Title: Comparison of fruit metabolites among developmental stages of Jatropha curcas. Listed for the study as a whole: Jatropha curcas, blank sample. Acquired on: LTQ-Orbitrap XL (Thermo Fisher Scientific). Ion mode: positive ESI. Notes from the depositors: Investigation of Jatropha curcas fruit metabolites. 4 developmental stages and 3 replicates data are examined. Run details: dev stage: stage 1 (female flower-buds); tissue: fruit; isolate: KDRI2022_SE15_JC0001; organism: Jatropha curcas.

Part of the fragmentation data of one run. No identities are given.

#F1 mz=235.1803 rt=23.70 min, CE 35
• 86.0233  999
• 166.0822  103
• 87.0877  62

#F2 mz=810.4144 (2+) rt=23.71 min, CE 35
• 736.7073  999
• 680.1312  571
• 802.4752  387
• 801.7995  294
• 737.5455  261
• 1165.3911  203
• 1164.4100  152
• 681.0097  150
• 666.1740  148
• 722.6882  141

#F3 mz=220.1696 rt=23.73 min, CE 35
• 176.1307  999
• 177.1698  175
• 162.1374  74
• 202.1510  49
• 190.1575  35
• 118.0477  32
• 191.0847  31

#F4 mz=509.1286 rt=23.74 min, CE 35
• 347.1277  999

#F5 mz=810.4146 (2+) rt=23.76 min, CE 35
• 736.5896  999
• 680.0276  462
• 1164.5022  192
• 737.5839  171
• 788.0515  157
• 666.0728  133
• 722.6588  133
• 1165.4557  111
• 681.0446  105
• 1221.5121  92

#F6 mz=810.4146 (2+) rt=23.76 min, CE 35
• 737.0695  999
• 736.4042  954
• 679.8726  532
• 680.5328  467
• 801.7835  457
• 1164.4391  312
• 788.2506  277
• 1165.4805  225
• 1065.4966  145
• 802.5794  135

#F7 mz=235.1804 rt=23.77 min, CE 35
• 86.0518  999
• 166.0978  882
• 87.0527  402
• 151.1102  103
• 221.0453  34

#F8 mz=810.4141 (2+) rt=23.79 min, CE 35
• 736.3340  999
• 737.1414  960
• 679.8533  485
• 680.6412  455
• 1164.4706  292
• 788.1368  202
• 722.6470  187
• 802.1627  175
• 1165.4838  172
• 666.5812  130

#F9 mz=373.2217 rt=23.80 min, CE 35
• 211.0793  999
• 193.0921  253
• 175.1130  117
• 135.1127  111
• 329.0726  84
• 119.1427  74
• 355.3426  72

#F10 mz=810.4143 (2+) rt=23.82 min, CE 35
• 737.1360  999
• 736.3098  966
• 680.0272  751
• 1164.4800  321
• 788.1689  233
• 801.8714  220
• 666.1104  215
• 722.5728  191
• 681.0440  164
• 1165.5042  140

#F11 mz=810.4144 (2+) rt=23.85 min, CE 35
• 736.5303  999
• 679.8363  284
• 680.4855  276
• 737.5417  217
• 1164.4612  193
• 666.0640  148
• 722.7151  143
• 1165.4552  112
• 788.6187  107
• 801.9933  106

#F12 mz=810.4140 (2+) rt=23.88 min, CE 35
• 736.4003  999
• 737.1506  952
• 680.4877  513
• 679.8483  437
• 1164.4879  344
• 801.7460  300
• 788.0701  300
• 666.1695  235
• 722.5212  210
• 1165.4832  145

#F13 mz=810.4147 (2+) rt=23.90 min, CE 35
• 736.5505  999
• 680.4927  294
• 679.8270  272
• 737.4904  215
• 1164.4862  201
• 788.0711  164
• 722.6401  137
• 802.0519  114
• 1165.4333  101
• 1221.4714  83

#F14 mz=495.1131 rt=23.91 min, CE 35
• 476.9625  999
• 181.0145  699
• 237.0781  345
• 153.0077  132
• 325.0174  119
• 279.0364  85
• 333.0557  58
• 477.9883  55
• 261.0828  52
• 297.1315  51

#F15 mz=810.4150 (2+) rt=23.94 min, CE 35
• 736.5865  999
• 680.0259  508
• 737.5411  218
• 1164.4685  213
• 788.0910  152
• 722.6387  140
• 666.1038  126
• 801.9791  118
• 1165.4648  108
• 681.0284  99

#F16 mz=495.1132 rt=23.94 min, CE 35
• 476.9705  999
• 181.1399  694
• 237.0473  399
• 333.0868  187
• 152.9959  134
• 325.0457  131
• 279.0903  92
• 261.0595  65
• 297.0410  60
• 449.0888  41

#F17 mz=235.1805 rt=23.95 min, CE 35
• 166.1180  999
• 86.1038  919
• 87.0779  483
• 151.0631  135

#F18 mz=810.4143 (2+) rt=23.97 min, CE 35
• 736.3834  999
• 737.0563  859
• 680.0826  816
• 1164.4222  334
• 801.7221  218
• 1165.5269  216
• 681.0810  186
• 788.5590  177
• 1221.4830  141
• 723.0731  139

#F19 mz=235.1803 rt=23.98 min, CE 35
• 86.0562  999
• 166.1695  102

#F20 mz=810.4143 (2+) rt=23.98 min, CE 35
• 736.7023  999
• 680.1588  594
• 802.4864  361
• 801.7688  288
• 737.4543  226
• 1165.5601  196
• 1164.4329  157
• 722.7679  152
• 788.2249  127
• 666.4890  120

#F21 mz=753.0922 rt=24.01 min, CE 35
• 337.0762  999
• 444.9754  933
• 734.9568  723
• 383.1417  475
• 261.0187  409
• 246.8677  372
• 299.0161  338
• 329.1454  293
• 426.9999  261
• 319.1604  218

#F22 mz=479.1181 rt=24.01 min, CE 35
• 317.1207  999

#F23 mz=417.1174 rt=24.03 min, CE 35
• 399.1977  999
• 351.1295  319
• 381.1362  316
• 297.1609  190
• 400.1855  185
• 321.1297  110
• 363.2020  93
• 382.1686  78
• 352.1724  65
• 279.1234  35

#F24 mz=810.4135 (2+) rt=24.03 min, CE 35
• 736.5872  999
• 679.8740  304
• 680.5693  290
• 1164.3966  192
• 737.5947  187
• 722.6121  119
• 801.8661  105
• 1165.4806  100
• 788.4879  96
• 787.8148  84

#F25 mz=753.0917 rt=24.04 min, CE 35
• 337.0681  999
• 445.0491  994
• 383.0423  478
• 734.9077  447
• 261.0362  395
• 427.0020  304
• 247.1253  300
• 582.9871  292
• 299.0409  277
• 319.0247  235

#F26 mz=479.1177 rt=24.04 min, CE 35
• 317.0863  999

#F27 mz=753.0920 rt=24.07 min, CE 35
• 337.0947  999
• 444.9916  956
• 261.0533  460
• 383.0494  448
• 246.9585  381
• 734.9561  370
• 427.0315  307
• 318.9928  299
• 583.0341  195
• 395.0763  183

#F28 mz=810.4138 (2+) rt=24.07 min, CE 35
• 736.5499  999
• 680.2941  542
• 737.5339  224
• 1164.4951  189
• 788.0496  145
• 722.6330  140
• 801.8160  134
• 1165.4808  118
• 1065.4819  87
• 665.8983  82

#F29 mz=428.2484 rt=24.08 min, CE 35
• 295.1176  999
• 278.7988  563
• 409.9541  470
• 258.3234  211
• 248.8635  205
• 258.9357  193
• 350.0610  159
• 162.9614  78
• 132.9990  62
• 277.1866  55

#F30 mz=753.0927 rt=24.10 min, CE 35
• 337.0349  999
• 445.0893  706
• 319.0863  414
• 261.0461  322
• 734.9602  279
• 427.0055  252
• 247.0421  251
• 582.9296  219
• 383.0543  189
• 338.0799  134

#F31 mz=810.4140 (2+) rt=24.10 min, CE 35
• 736.3972  999
• 737.0512  906
• 679.8589  497
• 680.5455  406
• 1164.4347  335
• 788.0287  265
• 666.0771  231
• 801.9868  226
• 1165.5249  214
• 723.1100  155

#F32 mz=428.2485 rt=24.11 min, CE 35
• 294.9576  999
• 278.8016  368
• 248.7490  216
• 294.3210  111
• 133.0645  63
• 277.8098  63
• 350.2643  53
• 241.0444  39
• 162.8958  38
• 257.7474  36

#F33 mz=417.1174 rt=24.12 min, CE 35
• 399.1144  999
• 381.1120  360
• 351.0659  338
• 400.1513  228
• 297.1742  218
• 321.1170  101
• 363.1552  80
• 352.1186  75
• 382.2397  70
• 279.1091  39

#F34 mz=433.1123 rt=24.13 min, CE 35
• 271.1135  999
• 272.1085  101
• 415.1036  51

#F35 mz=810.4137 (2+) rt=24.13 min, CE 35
• 736.3701  999
• 737.0470  838
• 680.0972  784
• 1164.3875  254
• 801.7888  248
• 722.6275  234
• 788.0302  232
• 1165.4561  179
• 666.5346  119
• 1065.4492  117

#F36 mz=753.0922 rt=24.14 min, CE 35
• 337.0471  999
• 445.0384  647
• 319.0382  519
• 427.0993  275
• 734.6817  202
• 246.9527  184
• 261.1744  182
• 383.1475  140
• 583.0267  139
• 299.0979  132

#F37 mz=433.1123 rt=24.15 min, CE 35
• 271.0573  999
• 272.1277  105
• 415.0976  31

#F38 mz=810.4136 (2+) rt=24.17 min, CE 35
• 736.6054  999
• 680.0507  483
• 1164.4373  176
• 737.6055  155
• 801.7657  116
• 1165.4745  107
• 788.5118  95
• 723.1422  87
• 681.0191  85
• 665.8959  80

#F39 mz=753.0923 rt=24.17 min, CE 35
• 337.0864  999
• 319.0723  831
• 445.0842  599
• 427.0601  263
• 261.0988  232
• 247.0640  230
• 735.0601  159
• 383.0833  147
• 583.0797  144
• 273.0844  100

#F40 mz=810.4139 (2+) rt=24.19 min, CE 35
• 737.0429  999
• 736.2865  936
• 680.5328  452
• 679.7493  430
• 1164.5049  351
• 722.5561  245
• 788.0676  244
• 666.0197  230
• 801.8281  225
• 1165.4999  185

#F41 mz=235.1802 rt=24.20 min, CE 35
• 86.0962  999
• 166.0878  912
• 87.0871  473
• 151.0560  125

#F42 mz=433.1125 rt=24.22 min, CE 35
• 271.1120  999
• 272.1011  98
• 415.1056  59

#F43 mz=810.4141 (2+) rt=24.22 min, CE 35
• 736.6102  999
• 679.8622  303
• 680.5573  273
• 1164.4395  211
• 737.6242  150
• 666.1714  136
• 801.7592  122
• 788.5419  111
• 1165.4709  111
• 723.2402  93

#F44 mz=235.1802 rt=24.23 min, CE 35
• 86.0628  999
• 166.1528  108
• 87.0514  65

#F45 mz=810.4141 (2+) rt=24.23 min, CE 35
• 737.0823  999
• 680.1630  872
• 802.0504  843
• 736.4321  801
• 1164.4752  300
• 788.2436  238
• 1165.4962  236
• 722.7049  206
• 666.5930  132
• 681.0496  132

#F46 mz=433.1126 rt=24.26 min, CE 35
• 271.0403  999
• 415.0423  130
• 272.0895  93
• 367.1050  40
• 397.0563  38

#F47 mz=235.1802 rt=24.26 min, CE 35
• 86.0636  999
• 166.0697  93
• 87.0921  63

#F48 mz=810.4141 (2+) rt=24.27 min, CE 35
• 736.6346  999
• 802.0867  606
• 680.5340  354
• 679.8098  246
• 737.4643  233
• 1165.4872  184
• 1164.4930  163
• 666.1745  161
• 788.2924  148
• 722.7062  145

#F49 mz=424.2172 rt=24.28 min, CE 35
• 388.9410  999
• 306.9287  164
• 388.2874  150
• 289.1095  45
• 370.9212  32

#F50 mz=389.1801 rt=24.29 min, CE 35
• 269.1461  999
• 288.8629  678
• 127.0004  601
• 287.0188  342
• 370.9596  302
• 270.8869  298
• 187.0709  80
• 209.1064  63
• 144.9982  50
• 253.0316  48

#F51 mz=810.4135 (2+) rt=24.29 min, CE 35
• 736.6317  999
• 680.0601  493
• 1164.5197  165
• 737.6112  151
• 801.9412  137
• 666.1065  132
• 1165.5088  93
• 787.8328  93
• 681.1281  89
• 793.0854  80

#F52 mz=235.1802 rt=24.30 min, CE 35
• 166.1045  999
• 86.0695  989
• 87.1151  518
• 151.0546  144

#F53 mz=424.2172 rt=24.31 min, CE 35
• 389.0235  999
• 388.3382  185
• 306.8631  181
• 288.9128  54
• 406.7155  51
• 371.0572  36

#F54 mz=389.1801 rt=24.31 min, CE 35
• 269.0855  999
• 127.0416  701
• 289.1204  500
• 287.0074  372
• 370.9521  307
• 271.1331  238
• 187.0504  79
• 209.1164  74
• 144.8879  56
• 227.1024  42

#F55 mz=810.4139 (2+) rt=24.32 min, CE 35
• 736.5693  999
• 680.0676  556
• 737.5301  223
• 1164.4646  190
• 1165.4943  143
• 722.6245  136
• 681.0445  126
• 788.5972  122
• 793.0775  112
• 666.0355  110

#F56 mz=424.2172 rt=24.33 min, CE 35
• 390.0564  999
• 389.3353  247
• 407.2676  116
• 333.1617  64
• 308.1496  63
• 372.0885  42
• 407.9754  38
• 289.9774  34
• 163.0140  31

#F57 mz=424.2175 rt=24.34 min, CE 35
• 388.9623  999
• 388.2888  148
• 306.9913  129
• 289.0656  48
• 406.7356  36
• 371.1307  34

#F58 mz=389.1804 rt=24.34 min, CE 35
• 269.1126  999
• 288.8189  750
• 127.0091  629
• 287.0179  348
• 270.9141  346
• 370.9660  283
• 186.9874  84
• 209.1218  68
• 144.9476  50
• 252.9420  47

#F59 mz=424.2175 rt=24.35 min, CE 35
• 388.8815  999
• 306.8769  129
• 390.0557  103
• 406.7870  38

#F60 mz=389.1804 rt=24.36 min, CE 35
• 287.1050  999
• 269.1649  993
• 270.0972  812
• 127.0452  669
• 372.1982  561
• 288.0641  556
• 371.1089  442
• 349.0063  335
• 271.1768  280
• 128.1366  254

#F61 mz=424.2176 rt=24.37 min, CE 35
• 388.9239  999
• 306.9485  106
• 288.8726  47
• 406.7489  43

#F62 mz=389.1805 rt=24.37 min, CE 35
• 269.1095  999
• 288.8828  738
• 127.0106  670
• 286.9674  366
• 270.9885  330
• 370.9580  280
• 186.9900  84
• 209.1181  62
• 144.9137  59
• 253.0739  46

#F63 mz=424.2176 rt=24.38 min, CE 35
• 388.9931  999
• 388.3692  189
• 390.0005  156
• 306.9111  140
• 406.7031  77
• 288.9660  35
• 371.0202  33

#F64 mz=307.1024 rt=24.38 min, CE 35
• 127.0461  999
• 289.0716  992
• 205.0916  952
• 270.9406  498
• 288.2623  426
• 186.9954  414
• 163.0262  330
• 280.0497  241
• 244.0450  231
• 144.9460  226

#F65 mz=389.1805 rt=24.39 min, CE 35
• 270.1105  999
• 288.0791  905
• 269.1428  762
• 287.1171  745
• 348.9457  644
• 371.0002  632
• 127.0562  622
• 372.1140  521
• 331.1356  455
• 187.0166  280

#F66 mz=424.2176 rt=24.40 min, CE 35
• 388.9910  999
• 388.3701  170
• 306.9136  158
• 406.6642  50
• 289.0266  44
• 371.0358  44

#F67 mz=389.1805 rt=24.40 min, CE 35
• 269.1324  999
• 127.0257  654
• 288.9503  597
• 287.0745  305
• 271.1177  288
• 371.0368  247
• 288.3400  84
• 187.0603  73
• 209.1884  64
• 144.9043  58

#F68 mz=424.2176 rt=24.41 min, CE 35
• 389.0307  999
• 306.9787  134
• 390.0199  131
• 388.2495  128
• 406.8333  63
• 288.9184  41

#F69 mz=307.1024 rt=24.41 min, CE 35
• 289.0887  999
• 205.1006  974
• 126.9784  750
• 271.1100  415
• 187.0995  350
• 145.0531  149
• 163.1006  128
• 153.0089  126
• 261.1751  122
• 260.0517  106

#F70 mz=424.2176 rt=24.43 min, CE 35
• 388.9728  999
• 388.2457  142
• 307.1278  117
• 289.0498  47
• 406.7212  38
• 371.0609  32
• 269.1570  30

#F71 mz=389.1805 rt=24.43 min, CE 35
• 269.1302  999
• 288.8085  677
• 127.0176  591
• 287.0026  367
• 270.9008  296
• 371.0316  247
• 187.0763  78
• 209.1242  55
• 145.0148  47
• 253.0706  40

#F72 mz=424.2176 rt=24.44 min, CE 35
• 389.0077  999
• 388.3716  216
• 390.0582  163
• 306.9393  121
• 406.7279  83
• 288.9796  47

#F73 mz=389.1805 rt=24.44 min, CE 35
• 349.0779  999
• 331.0760  699
• 270.0713  502
• 288.1281  272
• 269.2274  162
• 372.3059  153
• 127.1019  141
• 287.1146  125
• 367.0097  108
• 354.0255  101

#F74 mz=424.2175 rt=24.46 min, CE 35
• 388.8650  999
• 306.8839  130
• 289.1389  34
• 370.9739  33

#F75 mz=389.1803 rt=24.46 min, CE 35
• 269.1256  999
• 288.8154  715
• 127.0389  618
• 287.0287  338
• 270.9239  320
• 371.0789  261
• 187.0444  79
• 370.4397  74
• 209.1989  69
• 144.8676  60

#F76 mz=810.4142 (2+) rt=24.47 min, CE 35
• 736.3610  999
• 737.1382  930
• 679.7728  473
• 680.5717  443
• 1164.4493  319
• 788.0068  282
• 801.7797  223
• 666.0638  208
• 722.6174  200
• 1165.4677  184

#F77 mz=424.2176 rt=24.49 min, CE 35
• 388.9461  999
• 388.2364  136
• 306.9361  128
• 406.6892  64
• 288.9089  47
• 371.0173  37

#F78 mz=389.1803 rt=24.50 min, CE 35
• 269.1189  999
• 127.0319  684
• 288.9944  615
• 287.0324  370
• 270.9957  363
• 371.0428  341
• 370.1225  116
• 288.2960  100
• 187.0517  99
• 163.0698  73

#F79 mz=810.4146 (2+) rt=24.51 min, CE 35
• 736.8552  999
• 680.0769  512
• 736.2045  231
• 1164.4783  190
• 801.7758  136
• 722.6557  130
• 1165.5184  123
• 788.5323  91
• 1065.4578  89
• 666.4534  88

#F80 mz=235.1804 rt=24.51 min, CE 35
• 86.0627  999
• 166.1873  973
• 87.0971  481
• 151.0507  145
• 221.0609  32

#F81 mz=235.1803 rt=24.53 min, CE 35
• 86.0740  999
• 166.0724  135

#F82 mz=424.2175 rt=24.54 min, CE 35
• 388.9150  999
• 306.9530  131
• 288.9178  48
• 371.0754  39
• 406.3143  38
• 407.0369  37

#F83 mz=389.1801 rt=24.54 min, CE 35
• 269.0227  999
• 370.9439  779
• 127.0751  670
• 288.8911  527
• 287.0349  409
• 207.0705  317
• 271.1152  249
• 343.0698  143
• 187.0883  126
• 163.0024  111

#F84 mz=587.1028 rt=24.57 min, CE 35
• 416.9827  999
• 237.0881  911
• 279.0768  233
• 261.0637  226
• 567.0135  201
• 367.0350  182
• 568.0006  101
• 190.9977  96
• 313.1204  92
• 246.8876  80

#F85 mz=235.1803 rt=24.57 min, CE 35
• 86.0770  999
• 166.1193  87

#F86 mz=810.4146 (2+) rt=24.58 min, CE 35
• 736.6502  999
• 802.0728  643
• 680.3618  299
• 737.4807  261
• 679.7536  229
• 1164.4478  175
• 1165.5055  160
• 666.1732  153
• 680.9668  150
• 722.6946  148

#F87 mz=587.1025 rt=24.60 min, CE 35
• 416.9870  999
• 237.0834  829
• 261.0443  204
• 279.0607  199
• 567.0413  124
• 191.0716  94
• 367.0475  79
• 246.9721  70
• 568.1633  69
• 265.0158  66

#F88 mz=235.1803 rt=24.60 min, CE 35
• 86.0639  999
• 166.0789  103
• 87.1087  56

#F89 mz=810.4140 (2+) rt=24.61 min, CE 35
• 737.0206  999
• 680.1486  769
• 736.3600  569
• 801.7678  444
• 802.5126  427
• 1164.4795  220
• 666.1599  217
• 788.5634  189
• 1165.4968  189
• 723.0492  133

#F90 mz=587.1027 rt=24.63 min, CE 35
• 416.9799  999
• 237.0571  912
• 279.0192  230
• 261.0784  216
• 567.0610  126
• 191.1341  119
• 367.0792  86
• 568.1318  76
• 265.0656  73
• 399.0842  62

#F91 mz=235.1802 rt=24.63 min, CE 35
• 86.0317  999
• 166.0491  99
• 87.0429  72

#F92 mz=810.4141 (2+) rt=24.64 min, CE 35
• 736.6400  999
• 680.0837  561
• 802.0746  554
• 737.4775  249
• 1164.4418  184
• 1165.5637  173
• 666.0970  151
• 722.6887  145
• 680.9595  125
• 788.6758  106

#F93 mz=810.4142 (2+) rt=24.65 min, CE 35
• 736.5518  999
• 679.8793  352
• 680.5322  279
• 737.5260  198
• 1164.4537  185
• 722.6104  168
• 788.0309  153
• 801.7009  135
• 1165.4868  112
• 1065.4614  78

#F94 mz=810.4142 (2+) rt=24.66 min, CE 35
• 737.1313  999
• 736.3880  977
• 680.0622  839
• 801.7933  446
• 1164.5316  301
• 788.0633  255
• 666.0810  241
• 1165.5509  200
• 722.6673  196
• 681.1203  195

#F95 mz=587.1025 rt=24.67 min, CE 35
• 416.9506  999
• 237.1043  825
• 279.0698  224
• 261.0890  220
• 246.8168  117
• 569.0790  105
• 271.1937  87
• 272.1637  84
• 265.1017  81
• 449.1178  76

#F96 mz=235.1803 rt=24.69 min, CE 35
• 86.0437  999
• 166.0862  100
• 87.0586  53

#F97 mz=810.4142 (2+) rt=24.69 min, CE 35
• 737.0858  999
• 736.3514  672
• 680.0637  621
• 801.8106  356
• 1164.4502  251
• 666.1217  177
• 1165.5286  162
• 722.5822  149
• 787.8246  140
• 788.6642  135

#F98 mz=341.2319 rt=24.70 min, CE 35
• 323.1618  999
• 305.2607  126

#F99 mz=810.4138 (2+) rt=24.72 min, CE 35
• 737.1407  999
• 736.3336  864
• 680.5052  472
• 801.8923  470
• 679.7453  447
• 1164.5269  307
• 722.6030  185
• 787.8726  181
• 666.0162  176
• 1165.5027  171

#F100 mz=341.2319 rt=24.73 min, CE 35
• 323.1500  999
• 305.2614  147

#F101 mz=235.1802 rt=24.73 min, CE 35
• 86.0892  999
• 166.0564  875
• 87.0714  472
• 151.1120  100

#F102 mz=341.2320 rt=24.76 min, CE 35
• 323.1479  999
• 305.2268  129

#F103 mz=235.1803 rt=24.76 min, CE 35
• 86.0639  999
• 166.0900  109

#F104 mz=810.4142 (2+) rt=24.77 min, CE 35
• 736.6586  999
• 680.5837  433
• 801.7808  347
• 802.3822  275
• 679.8202  263
• 737.4622  246
• 1164.4548  200
• 1165.5110  191
• 666.1854  171
• 788.2253  154

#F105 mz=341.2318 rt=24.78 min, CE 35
• 323.1570  999
• 305.2247  141

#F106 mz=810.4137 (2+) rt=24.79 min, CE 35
• 736.4066  999
• 737.2158  929
• 680.1032  827
• 1164.4646  324
• 666.0471  204
• 801.9955  194
• 681.0574  189
• 1165.5037  176
• 723.0629  158
• 787.7609  150

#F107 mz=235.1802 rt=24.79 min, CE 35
• 86.0403  999
• 166.1518  101
• 87.0969  63

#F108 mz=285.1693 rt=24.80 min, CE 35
• 193.1255  999
• 211.1187  829
• 267.1644  339
• 175.1323  254
• 157.0824  124
• 147.0969  102
• 110.9437  86
• 133.1308  58
• 83.0230  30

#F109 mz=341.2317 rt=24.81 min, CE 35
• 323.1577  999
• 305.2266  144

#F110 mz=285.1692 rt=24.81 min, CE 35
• 193.0773  999
• 211.1142  740
• 267.1859  382
• 175.1144  292
• 157.1037  143
• 111.0353  92
• 133.0811  75
• 212.1322  66
• 194.1896  65
• 95.0353  43

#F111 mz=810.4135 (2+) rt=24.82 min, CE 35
• 736.5845  999
• 680.0512  508
• 1164.4720  195
• 737.5178  195
• 801.7485  157
• 722.6025  152
• 1165.5024  135
• 787.8156  113
• 788.6744  101
• 1065.4344  94

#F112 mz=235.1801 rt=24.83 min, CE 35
• 166.1261  999
• 86.0748  944
• 87.0564  537
• 151.0802  131

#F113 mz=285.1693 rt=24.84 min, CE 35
• 193.1349  999
• 211.1149  748
• 267.0925  383
• 175.1183  278
• 157.0953  127
• 147.1012  120
• 110.9659  99
• 194.1356  66
• 133.0938  61
• 212.2174  53

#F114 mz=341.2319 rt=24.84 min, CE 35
• 323.1362  999
• 305.2060  137

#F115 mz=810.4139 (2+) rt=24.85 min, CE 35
• 736.5873  999
• 679.8555  351
• 680.5226  236
• 737.4968  189
• 1164.4200  187
• 801.6666  138
• 722.6031  112
• 1165.5121  104
• 665.9675  104
• 788.5626  100

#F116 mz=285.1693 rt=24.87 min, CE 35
• 193.1054  999
• 211.0851  696
• 267.1122  421
• 175.0871  295
• 157.1216  148
• 110.9467  100
• 147.1170  90
• 194.1619  80
• 133.0527  72
• 212.1346  67

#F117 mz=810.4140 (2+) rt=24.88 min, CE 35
• 736.6088  999
• 680.0954  491
• 1164.4641  177
• 737.5862  156
• 801.9484  144
• 788.0790  129
• 722.6884  118
• 681.0295  115
• 1165.5334  110
• 1221.5227  86

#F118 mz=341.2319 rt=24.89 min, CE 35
• 323.1158  999
• 305.2043  152
